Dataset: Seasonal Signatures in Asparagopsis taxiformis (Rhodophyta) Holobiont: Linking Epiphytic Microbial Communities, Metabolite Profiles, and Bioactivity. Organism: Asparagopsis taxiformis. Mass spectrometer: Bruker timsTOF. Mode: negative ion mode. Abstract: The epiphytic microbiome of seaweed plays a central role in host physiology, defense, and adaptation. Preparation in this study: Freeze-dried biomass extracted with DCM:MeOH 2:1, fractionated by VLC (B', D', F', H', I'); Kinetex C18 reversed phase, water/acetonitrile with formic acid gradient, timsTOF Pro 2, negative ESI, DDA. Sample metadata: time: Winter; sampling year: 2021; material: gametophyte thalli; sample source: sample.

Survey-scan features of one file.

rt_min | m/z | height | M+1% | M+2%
11.28 | 536.294 | 2.4e3 | - | -
11.28 | 456.270 | 1.9e3 | - | -
11.28 | 828.511 | 1.8e3 | - | -
11.28 | 878.467 | 1.8e3 | - | -
11.32 | 137.892 | 2.0e3 | - | -
11.34 | 840.477 | 4.1e3 | 55 | -
11.34 | 298.240 | 2.1e3 | - | -
11.34 | 451.379 | 1.7e3 | - | -
11.34 | 236.106 | 1.2e3 | - | -
11.36 | 817.560 | 2.1e3 | - | -
11.36 | 217.854 | 1.6e3 | - | -
11.38 | 511.448 | 3.9e3 | - | -
11.38 | 841.604 | 2.8e3 | 54 | -
11.38 | 807.525 | 1.8e3 | - | -
11.38 | 332.288 | 1.5e3 | - | -
11.39 | 695.428 | 1.7e3 | - | -
11.41 | 491.374 | 1.8e3 | - | -
11.43 | 674.288 | 2.4e3 | - | -
11.43 | 642.470 | 1.4e3 | - | -
11.44 | 640.471 | 3.2e3 | - | -
11.44 | 199.897 | 1.3e3 | - | -
11.46 | 937.588 | 3.8e3 | 46 | -
11.46 | 604.494 | 3.6e3 | - | -
11.46 | 328.286 | 1.7e3 | - | -
11.46 | 197.902 | 1.4e3 | - | -
11.52 | 376.857 | 2.9e3 | - | -
11.52 | 316.890 | 2.2e3 | - | -
11.53 | 237.916 | 3.6e3 | - | -
11.53 | 256.923 | 1.6e3 | - | -
11.57 | 239.912 | 2.6e3 | - | -
11.59 | 378.852 | 3.4e3 | - | -
11.59 | 234.921 | 2.1e3 | - | -
11.59 | 682.333 | 1.4e3 | - | -
11.61 | 163.096 | 1.5e3 | - | -
11.61 | 358.844 | 1.5e3 | - | -
11.64 | 411.257 | 2.2e3 | - | -
11.66 | 322.877 | 3.4e3 | - | -
11.66 | 319.885 | 2.6e3 | - | -
11.66 | 156.943 | 2.1e3 | - | -
11.66 | 174.954 | 2.0e3 | - | -
11.66 | 440.814 | 1.9e3 | - | -
11.66 | 321.881 | 1.7e3 | - | -
11.69 | 298.879 | 4.1e3 | - | -
11.69 | 300.875 | 4.1e3 | - | -
11.69 | 511.182 | 4.1e3 | 39 | -
11.69 | 382.843 | 3.8e3 | - | -
11.69 | 176.950 | 3.5e3 | - | -
11.69 | 284.260 | 2.9e3 | - | -
11.69 | 160.935 | 2.5e3 | - | -
11.69 | 123.969 | 2.5e3 | - | -
11.69 | 380.848 | 1.9e3 | - | -
11.69 | 124.966 | 1.8e3 | - | -
11.69 | 420.806 | 1.8e3 | - | -
11.69 | 442.810 | 1.7e3 | - | -
11.71 | 384.838 | 4.3e3 | - | -
11.71 | 420.972 | 2.8e3 | - | -
11.71 | 280.867 | 2.4e3 | - | -
11.71 | 438.817 | 2.4e3 | - | -
11.71 | 202.891 | 2.2e3 | - | -
11.71 | 500.779 | 2.0e3 | - | -
11.71 | 466.805 | 1.4e3 | - | -
11.71 | 217.854 | 1.4e3 | - | -
11.71 | 182.937 | 1.3e3 | - | -
11.73 | 360.840 | 4.1e3 | - | -
11.73 | 174.887 | 3.4e3 | - | -
11.73 | 242.904 | 2.4e3 | - | -
11.75 | 436.821 | 3.3e3 | - | -
11.75 | 279.871 | 2.7e3 | - | -
11.75 | 180.842 | 1.6e3 | - | -
11.77 | 356.848 | 3.3e3 | - | -
11.77 | 567.463 | 3.2e3 | - | -
11.77 | 256.847 | 2.8e3 | - | -
11.77 | 178.845 | 1.4e3 | - | -
11.79 | 176.884 | 1.4e3 | - | -
11.79 | 100.926 | 1.1e3 | - | -
11.81 | 199.898 | 1.5e3 | - | -
11.85 | 180.927 | 2.4e3 | - | -
11.87 | 354.854 | 4.4e3 | - | -
11.87 | 196.869 | 2.5e3 | - | -
11.88 | 134.973 | 1.5e3 | - | -
11.90 | 304.857 | 1.5e3 | - | -
11.94 | 116.972 | 1.9e3 | - | -
11.94 | 248.895 | 1.6e3 | - | -
11.94 | 302.834 | 1.3e3 | - | -
11.96 | 246.898 | 4.0e3 | - | -
11.96 | 286.891 | 3.3e3 | - | -
11.96 | 429.213 | 2.3e3 | - | -
11.97 | 475.179 | 2.0e3 | - | -
12.01 | 392.855 | 3.1e3 | - | -
12.01 | 239.872 | 2.1e3 | - | -
12.01 | 242.873 | 2.1e3 | - | -
12.01 | 118.952 | 2.1e3 | - | -
12.03 | 238.870 | 4.3e3 | - | -
12.03 | 325.312 | 2.4e3 | - | -
12.03 | 340.798 | 1.8e3 | - | -
12.03 | 260.850 | 1.4e3 | - | -
12.05 | 234.872 | 3.1e3 | - | -
12.05 | 162.893 | 3.0e3 | - | -
12.05 | 458.827 | 1.9e3 | - | -
12.07 | 237.871 | 4.2e3 | - | -
12.07 | 236.870 | 2.4e3 | - | -
12.07 | 159.894 | 2.2e3 | - | -
12.07 | 160.893 | 2.1e3 | - | -
12.07 | 156.895 | 1.9e3 | - | -
12.11 | 156.921 | 3.7e3 | - | -
12.11 | 158.893 | 1.6e3 | - | -
12.11 | 498.819 | 1.4e3 | - | -
12.11 | 161.894 | 1.4e3 | - | -
12.13 | 540.820 | 1.5e3 | - | -
12.13 | 339.003 | 1.3e3 | - | -
12.17 | 192.912 | 2.9e3 | - | -
12.17 | 164.896 | 1.6e3 | - | -
12.17 | 134.973 | 1.3e3 | - | -
12.18 | 140.978 | 4.2e3 | - | -
12.18 | 416.842 | 3.2e3 | - | -
12.18 | 270.943 | 2.3e3 | - | -
12.18 | 310.935 | 2.0e3 | - | -
12.20 | 375.855 | 2.3e3 | - | -
12.20 | 668.733 | 1.3e3 | - | -
12.20 | 628.771 | 1.1e3 | - | -
12.22 | 824.725 | 2.3e3 | - | -
12.22 | 246.943 | 1.9e3 | - | -
12.22 | 403.823 | 1.6e3 | - | -
12.24 | 350.840 | 4.1e3 | - | -
12.24 | 546.826 | 3.9e3 | - | -
12.24 | 350.870 | 3.1e3 | - | -
12.24 | 367.883 | 3.0e3 | - | -
12.24 | 310.878 | 2.5e3 | - | -
12.24 | 522.806 | 1.8e3 | - | -
12.24 | 423.818 | 1.6e3 | - | -
12.24 | 184.968 | 1.5e3 | - | -
12.24 | 580.813 | 1.5e3 | - | -
12.25 | 347.887 | 3.7e3 | - | -
12.25 | 244.906 | 2.0e3 | - | -
12.25 | 384.877 | 1.8e3 | - | -
12.27 | 496.796 | 2.7e3 | - | -
12.27 | 376.907 | 2.7e3 | - | -
12.27 | 428.838 | 2.0e3 | - | -
12.27 | 562.768 | 1.9e3 | - | -
12.27 | 718.762 | 1.8e3 | - | -
12.27 | 482.871 | 1.4e3 | - | -
12.27 | 640.782 | 1.2e3 | - | -
12.29 | 390.832 | 4.2e3 | - | -
12.29 | 456.835 | 2.6e3 | - | -
12.29 | 474.849 | 1.3e3 | - | -
12.30 | 395.850 | 1.5e3 | - | -
12.32 | 416.900 | 2.1e3 | - | -
12.32 | 368.849 | 2.0e3 | - | -
12.34 | 273.884 | 1.6e3 | - | -
12.36 | 368.884 | 1.3e3 | - | -
12.37 | 564.791 | 1.4e3 | - | -
12.39 | 162.960 | 3.6e3 | - | -
12.39 | 434.854 | 2.2e3 | - | -
12.41 | 204.971 | 1.6e3 | - | -
12.41 | 476.837 | 1.3e3 | - | -
12.44 | 166.958 | 1.5e3 | - | -
12.46 | 220.914 | 1.6e3 | - | -
12.48 | 141.017 | 4.3e3 | - | -
12.49 | 394.852 | 1.4e3 | - | -
12.51 | 264.909 | 2.5e3 | - | -
12.51 | 158.943 | 1.4e3 | - | -
12.53 | 330.880 | 1.4e3 | - | -
12.54 | 370.873 | 2.0e3 | - | -
12.56 | 436.844 | 1.8e3 | - | -
12.58 | 224.916 | 2.1e3 | - | -
12.68 | 198.937 | 1.3e3 | - | -
12.70 | 330.881 | 1.3e3 | - | -
12.78 | 118.952 | 1.5e3 | - | -
12.89 | 199.171 | 1.6e3 | - | -
12.96 | 255.233 | 1.8e3 | - | -
13.16 | 244.906 | 1.2e3 | - | -
13.20 | 217.003 | 3.5e3 | - | -
13.26 | 201.025 | 1.5e3 | - | -
13.26 | 227.201 | 1.3e3 | - | -
13.35 | 346.847 | 1.3e3 | - | -
13.45 | 222.915 | 3.5e3 | - | -
13.47 | 500.816 | 1.3e3 | - | -
13.49 | 394.852 | 2.8e3 | - | -
13.49 | 434.846 | 2.0e3 | - | -
13.51 | 352.864 | 1.2e3 | - | -
13.52 | 370.874 | 1.3e3 | - | -
13.54 | 328.880 | 2.9e3 | - | -
13.58 | 288.888 | 1.7e3 | - | -
13.58 | 270.943 | 1.5e3 | - | -
13.58 | 376.907 | 1.2e3 | - | -
13.61 | 310.878 | 2.1e3 | - | -
13.61 | 204.971 | 1.6e3 | - | -
13.63 | 440.861 | 3.6e3 | - | -
13.63 | 350.871 | 2.3e3 | - | -
13.63 | 506.833 | 2.1e3 | - | -
13.63 | 416.842 | 1.9e3 | - | -
13.67 | 144.965 | 3.7e3 | - | -
13.69 | 299.045 | 3.8e3 | - | -
13.71 | 512.981 | 1.9e3 | - | -
13.71 | 321.081 | 1.7e3 | - | -
13.73 | 301.052 | 4.4e3 | - | -
13.73 | 407.017 | 2.4e3 | - | -
13.73 | 341.045 | 2.0e3 | - | -
13.78 | 161.100 | 1.6e3 | - | -
13.82 | 390.832 | 2.6e3 | - | -
13.82 | 456.804 | 2.0e3 | - | -
13.84 | 204.913 | 2.6e3 | - | -
13.84 | 143.916 | 1.2e3 | - | -
13.85 | 284.868 | 4.0e3 | - | -
13.85 | 350.840 | 2.8e3 | - | -
13.85 | 261.026 | 1.8e3 | - | -
13.85 | 220.914 | 1.5e3 | - | -
13.87 | 166.958 | 1.6e3 | - | -
13.87 | 237.100 | 1.5e3 | - | -
13.87 | 184.968 | 1.4e3 | - | -
13.90 | 300.811 | 1.6e3 | - | -
13.92 | 544.967 | 2.8e3 | - | -
13.92 | 286.891 | 2.0e3 | - | -
13.94 | 292.193 | 3.1e3 | - | -
13.96 | 244.906 | 1.9e3 | - | -
13.98 | 291.200 | 3.4e3 | - | -
13.98 | 206.155 | 2.8e3 | - | -
13.99 | 171.139 | 2.0e3 | - | -
14.01 | 311.169 | 2.0e3 | - | -
14.03 | 246.899 | 2.2e3 | - | -
14.03 | 352.863 | 2.1e3 | - | -
14.03 | 180.926 | 1.4e3 | - | -
14.08 | 325.185 | 3.8e3 | - | -
14.08 | 305.216 | 2.0e3 | - | -
14.13 | 196.869 | 1.9e3 | - | -
14.13 | 469.238 | 1.2e3 | - | -
14.17 | 274.182 | 2.4e3 | - | -
14.17 | 115.921 | 1.5e3 | - | -
14.22 | 473.283 | 3.4e3 | - | -
14.24 | 216.854 | 3.0e3 | - | -
14.24 | 256.847 | 2.9e3 | - | -
14.30 | 135.895 | 2.0e3 | - | -
14.33 | 567.463 | 3.0e3 | - | -
14.33 | 343.268 | 2.0e3 | - | -
14.33 | 158.939 | 1.9e3 | - | -
14.35 | 419.152 | 4.2e3 | - | -
14.35 | 421.149 | 2.1e3 | - | -
14.37 | 429.247 | 2.6e3 | - | -
14.37 | 449.294 | 2.0e3 | - | -
14.37 | 130.944 | 2.0e3 | - | -
14.37 | 383.175 | 1.6e3 | - | -
14.37 | 327.180 | 1.4e3 | - | -
14.38 | 469.238 | 1.6e3 | - | -
14.40 | 174.887 | 3.2e3 | - | -
14.40 | 465.224 | 2.1e3 | - | -
14.40 | 520.393 | 1.6e3 | - | -
14.42 | 443.141 | 2.0e3 | - | -
14.42 | 617.482 | 1.9e3 | - | -
14.42 | 534.353 | 1.4e3 | - | -
14.44 | 307.196 | 3.0e3 | - | -
14.45 | 375.294 | 4.0e3 | - | -
14.45 | 198.897 | 2.3e3 | - | -
14.45 | 299.044 | 1.6e3 | - | -
14.47 | 213.186 | 2.5e3 | - | -
14.47 | 823.536 | 2.0e3 | - | -
14.47 | 587.339 | 1.9e3 | - | -
14.47 | 365.219 | 1.2e3 | - | -
14.47 | 704.299 | 1.1e3 | - | -
14.49 | 519.391 | 3.7e3 | - | -
14.49 | 409.265 | 3.1e3 | - | -
14.49 | 467.231 | 3.0e3 | - | -
14.49 | 453.271 | 2.6e3 | - | -
14.49 | 516.288 | 1.4e3 | - | -
14.49 | 331.286 | 1.4e3 | - | -
14.49 | 297.244 | 1.2e3 | - | -
14.50 | 284.260 | 4.1e3 | - | -
14.50 | 642.576 | 3.5e3 | - | -
14.50 | 533.352 | 3.0e3 | - | -
14.50 | 158.939 | 1.5e3 | - | -
14.52 | 686.308 | 3.9e3 | 30 | -
14.52 | 312.291 | 3.8e3 | - | -
14.52 | 510.364 | 3.7e3 | - | -
14.52 | 676.271 | 2.2e3 | - | -
14.52 | 240.079 | 1.7e3 | - | -
14.54 | 534.409 | 3.1e3 | - | -
14.54 | 172.958 | 2.8e3 | - | -
14.54 | 475.387 | 1.7e3 | - | -
14.56 | 883.556 | 4.3e3 | 62 | -
14.56 | 511.360 | 4.0e3 | 37 | -
14.56 | 468.289 | 2.6e3 | - | -
14.57 | 859.511 | 2.2e3 | - | -
14.57 | 172.843 | 1.2e3 | - | -
14.59 | 446.241 | 2.0e3 | - | -
14.63 | 236.916 | 4.2e3 | - | -
14.63 | 239.202 | 3.7e3 | - | -
14.64 | 276.875 | 3.8e3 | - | -
14.64 | 238.912 | 1.8e3 | - | -
14.64 | 840.477 | 1.6e3 | - | -
14.68 | 196.869 | 1.5e3 | - | -
14.68 | 156.955 | 1.5e3 | - | -
14.68 | 680.317 | 1.4e3 | - | -
14.68 | 115.921 | 1.2e3 | - | -
14.70 | 200.892 | 1.4e3 | - | -
14.72 | 221.067 | 2.0e3 | - | -
14.72 | 593.478 | 1.9e3 | - | -
14.77 | 261.060 | 1.5e3 | - | -
14.89 | 472.179 | 1.9e3 | - | -
14.91 | 473.178 | 1.7e3 | - | -
14.91 | 469.180 | 1.2e3 | - | -
